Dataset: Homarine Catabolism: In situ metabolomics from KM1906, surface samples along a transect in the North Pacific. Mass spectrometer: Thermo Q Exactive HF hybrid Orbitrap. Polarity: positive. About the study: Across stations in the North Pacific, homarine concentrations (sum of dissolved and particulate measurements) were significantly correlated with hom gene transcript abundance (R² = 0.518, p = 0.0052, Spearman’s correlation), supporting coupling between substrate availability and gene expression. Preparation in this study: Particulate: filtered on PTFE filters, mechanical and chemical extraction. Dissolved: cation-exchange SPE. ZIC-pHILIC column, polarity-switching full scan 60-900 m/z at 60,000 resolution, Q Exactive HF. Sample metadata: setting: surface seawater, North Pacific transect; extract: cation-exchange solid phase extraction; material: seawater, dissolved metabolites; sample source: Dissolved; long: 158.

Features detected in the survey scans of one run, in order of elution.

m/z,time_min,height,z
84.045,12.00,2.6e4,-
298.909,12.00,2.5e4,-
142.997,12.00,2.1e4,-
235.081,12.00,2.0e4,-
209.154,12.00,2.0e4,-
212.033,12.00,1.9e4,-
253.946,12.00,1.9e4,-
304.249,12.00,1.8e4,-
174.113,12.00,1.8e4,-
340.349,12.00,1.7e4,-
192.024,12.02,3.5e4,-
280.900,12.02,3.3e4,-
214.007,12.02,1.9e4,-
556.843,12.02,1.7e4,-
477.869,12.02,1.7e4,-
188.128,12.02,1.6e4,-
275.928,12.04,5.2e4,-
130.050,12.04,3.6e4,-
278.995,12.04,2.6e4,-
314.887,12.04,2.5e4,-
304.937,12.04,2.0e4,-
288.290,12.04,1.6e4,-
89.060,12.05,2.0e4,-
302.882,12.05,2.0e4,-
142.948,12.05,1.9e4,-
314.147,12.05,1.5e4,-
158.986,12.05,1.5e4,-
338.870,12.07,3.8e4,-
227.294,12.07,2.0e4,-
102.055,12.07,2.0e4,-
94.046,12.07,1.6e4,-
419.002,12.07,1.6e4,-
125.038,12.08,3.7e4,-
438.830,12.08,2.7e4,-
172.097,12.08,1.6e4,-
212.936,12.10,2.0e4,-
353.936,12.10,1.9e4,-
95.019,12.10,1.8e4,-
130.958,12.10,1.5e4,-
122.007,12.11,6.2e4,-
88.022,12.11,1.9e4,-
73.085,12.11,1.7e4,-
97.051,12.11,1.6e4,-
198.085,12.13,6.4e4,-
380.859,12.13,3.1e4,-
316.955,12.13,2.8e4,-
140.082,12.13,2.3e4,-
179.064,12.13,2.2e4,-
294.877,12.13,2.0e4,-
166.050,12.13,1.8e4,-
382.877,12.14,4.1e4,-
401.888,12.14,4.0e4,-
274.911,12.14,3.5e4,-
234.134,12.14,2.0e4,-
92.071,12.14,1.9e4,-
411.057,12.14,1.9e4,-
262.901,12.14,1.8e4,-
128.107,12.14,1.8e4,-
277.961,12.14,1.8e4,-
159.077,12.16,5.8e4,-
78.956,12.16,4.0e4,-
402.885,12.16,3.2e4,-
202.934,12.16,2.3e4,-
129.957,12.16,2.2e4,-
357.099,12.16,2.1e4,-
475.894,12.16,2.1e4,-
274.937,12.16,1.6e4,-
476.892,12.16,1.6e4,-
482.837,12.16,1.5e4,-
378.863,12.17,5.2e4,-
220.926,12.17,2.1e4,-
456.884,12.17,1.8e4,-
204.931,12.17,1.7e4,-
246.099,12.19,1.7e4,-
219.936,12.19,1.6e4,-
99.067,12.19,1.5e4,-
240.919,12.21,7.3e4,-
268.250,12.21,3.3e4,-
77.039,12.21,3.3e4,-
374.854,12.21,1.9e4,-
321.914,12.21,1.7e4,-
219.098,12.21,1.6e4,-
202.180,12.21,1.5e4,-
315.921,12.22,5.3e4,-
195.122,12.22,1.9e4,-
183.975,12.22,1.7e4,-
197.009,12.22,1.6e4,-
413.873,12.22,1.6e4,-
134.045,12.24,5.7e4,-
279.903,12.24,4.0e4,-
120.973,12.24,3.7e4,-
422.870,12.24,3.0e4,-
296.919,12.24,2.8e4,-
106.972,12.24,2.2e4,-
360.852,12.24,2.1e4,-
116.053,12.24,1.9e4,-
375.117,12.24,1.9e4,-
301.885,12.24,1.7e4,-
329.280,12.24,1.7e4,-
334.945,12.24,1.6e4,-
131.163,12.24,1.6e4,-
253.946,12.24,1.6e4,-
574.854,12.24,1.5e4,-
186.944,12.25,4.0e4,-
300.977,12.25,3.3e4,-
252.046,12.25,2.4e4,-
318.896,12.25,2.2e4,-
552.872,12.25,2.0e4,-
258.917,12.25,1.8e4,-
250.892,12.25,1.7e4,-
178.009,12.27,4.5e4,-
199.991,12.27,2.1e4,-
478.866,12.28,5.5e4,1
157.029,12.28,4.1e4,-
166.065,12.28,2.5e4,-
206.103,12.28,2.0e4,-
318.028,12.28,1.6e4,-
457.880,12.30,1.9e4,-
268.894,12.31,4.7e4,-
161.129,12.31,2.0e4,-
151.112,12.31,1.8e4,-
82.015,12.35,1.5e4,-
314.147,12.36,1.6e4,-
227.295,12.38,1.6e4,-
433.135,12.38,1.6e4,-
477.105,12.39,3.8e4,-
140.144,12.39,1.9e4,-
140.038,12.39,1.6e4,-
340.349,12.39,1.5e4,-
211.042,12.41,6.0e4,-
375.140,12.41,4.1e4,-
418.160,12.41,4.1e4,-
649.109,12.41,2.7e4,-
505.093,12.41,2.4e4,-
392.961,12.41,1.7e4,-
651.074,12.41,1.6e4,-
256.166,12.41,1.6e4,-
398.125,12.42,4.8e4,-
545.111,12.42,4.3e4,-
629.093,12.42,4.0e4,-
417.126,12.42,3.7e4,-
815.285,12.42,2.7e4,-
455.086,12.42,2.6e4,-
459.095,12.42,1.8e4,-
102.067,12.42,1.8e4,-
136.112,12.42,1.7e4,-
189.060,12.42,1.5e4,-
753.284,12.44,2.0e4,-
755.044,12.44,1.9e4,-
127.076,12.44,1.5e4,-
375.938,12.44,1.5e4,-
588.235,12.45,5.0e4,-
495.116,12.45,2.8e4,-
89.042,12.45,2.8e4,-
356.989,12.45,1.9e4,-
415.102,12.45,1.7e4,-
204.054,12.45,1.5e4,-
730.300,12.47,5.2e4,-
374.195,12.47,4.2e4,-
455.123,12.47,2.5e4,-
374.137,12.47,2.2e4,-
193.095,12.47,1.9e4,-
100.040,12.47,1.9e4,-
284.295,12.47,1.9e4,-
521.058,12.47,1.7e4,-
109.077,12.47,1.6e4,-
725.345,12.47,1.5e4,-
400.222,12.48,6.6e4,-
543.163,12.48,6.6e4,-
726.348,12.48,4.7e4,-
60.058,12.48,4.1e4,-
462.124,12.48,3.6e4,-
337.154,12.48,3.4e4,-
460.126,12.48,3.3e4,-
520.177,12.48,2.8e4,-
304.249,12.48,1.8e4,-
178.123,12.48,1.8e4,-
238.108,12.48,1.7e4,-
370.184,12.48,1.5e4,-
747.268,12.50,2.5e4,-
481.121,12.50,2.0e4,-
499.186,12.50,1.7e4,-
627.146,12.52,2.3e4,-
328.945,12.52,2.1e4,-
188.128,12.52,1.5e4,-
96.045,12.55,6.9e4,-
265.041,12.55,4.9e4,-
69.045,12.55,4.6e4,-
123.056,12.55,4.0e4,-
261.144,12.55,2.3e4,-
144.081,12.55,2.2e4,-
99.067,12.55,2.1e4,-
168.026,12.55,2.0e4,-
141.091,12.55,1.8e4,-
123.117,12.55,1.8e4,-
105.070,12.55,1.6e4,-
311.057,12.56,6.7e4,-
96.056,12.56,6.5e4,-
85.052,12.56,4.6e4,-
120.056,12.56,4.6e4,-
